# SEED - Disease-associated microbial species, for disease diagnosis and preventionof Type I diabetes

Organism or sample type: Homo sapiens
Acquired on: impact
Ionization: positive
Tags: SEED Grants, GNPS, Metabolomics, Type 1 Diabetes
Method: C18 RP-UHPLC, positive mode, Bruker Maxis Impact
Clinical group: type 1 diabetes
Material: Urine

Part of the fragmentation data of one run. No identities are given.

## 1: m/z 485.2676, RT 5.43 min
M/Z, Intensity [%]
162.1114, 100
426.1939, 28
163.1145, 12
446.8610, 5

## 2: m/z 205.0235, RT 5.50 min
M/Z, Intensity [%]
84.9597, 100
98.9867, 62
116.9968, 28
102.9695, 25
144.9927, 22
163.0020, 12
135.0081, 12
153.0161, 6
181.0122, 4
120.9803, 4
138.9902, 3

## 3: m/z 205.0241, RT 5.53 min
M/Z, Intensity [%]
84.9601, 100
98.9875, 42
116.9968, 31
144.9912, 31
163.0031, 24
102.9702, 24
135.0068, 16
153.0177, 7
181.0086, 5
120.9791, 5
156.9760, 5
105.0372, 5

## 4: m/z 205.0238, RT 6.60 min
M/Z, Intensity [%]
84.9599, 100
98.9862, 50
116.9958, 29
135.0072, 22
144.9905, 20
102.9699, 17
163.0023, 14
181.0125, 9
120.9793, 5

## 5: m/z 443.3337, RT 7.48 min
M/Z, Intensity [%]
443.3341, 100
443.2699, 5

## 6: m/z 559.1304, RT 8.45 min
M/Z, Intensity [%]
559.1314, 100
240.9161, 6
158.9585, 4
280.9042, 3
382.8287, 3

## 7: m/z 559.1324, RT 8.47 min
M/Z, Intensity [%]
559.1320, 100
240.9183, 11
288.9221, 8
400.8493, 8
322.8632, 8
330.8885, 7
90.9772, 5

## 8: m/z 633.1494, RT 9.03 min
M/Z, Intensity [%]
337.1043, 100
633.1486, 95
226.9504, 30
338.1070, 23
158.9630, 10
90.9760, 9
520.7685, 5
322.8675, 4
390.8664, 4
339.1042, 4

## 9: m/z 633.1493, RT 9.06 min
M/Z, Intensity [%]
337.1033, 100
633.1470, 62
226.9511, 24
338.1067, 16
158.9639, 11
390.8580, 4
90.9762, 4
322.8676, 4

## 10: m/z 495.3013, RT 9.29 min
M/Z, Intensity [%]
495.2996, 100
158.9643, 23
226.9521, 17
90.9752, 13
400.8445, 6
184.8849, 4

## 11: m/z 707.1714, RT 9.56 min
M/Z, Intensity [%]
707.1724, 100
390.8466, 9
530.7625, 5
644.0121, 4
226.9507, 4

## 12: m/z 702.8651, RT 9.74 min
M/Z, Intensity [%]
226.9506, 100
158.9635, 23
90.9774, 15
362.9261, 14
644.0159, 7
294.9336, 5
587.5521, 5
430.9153, 5
365.1369, 5
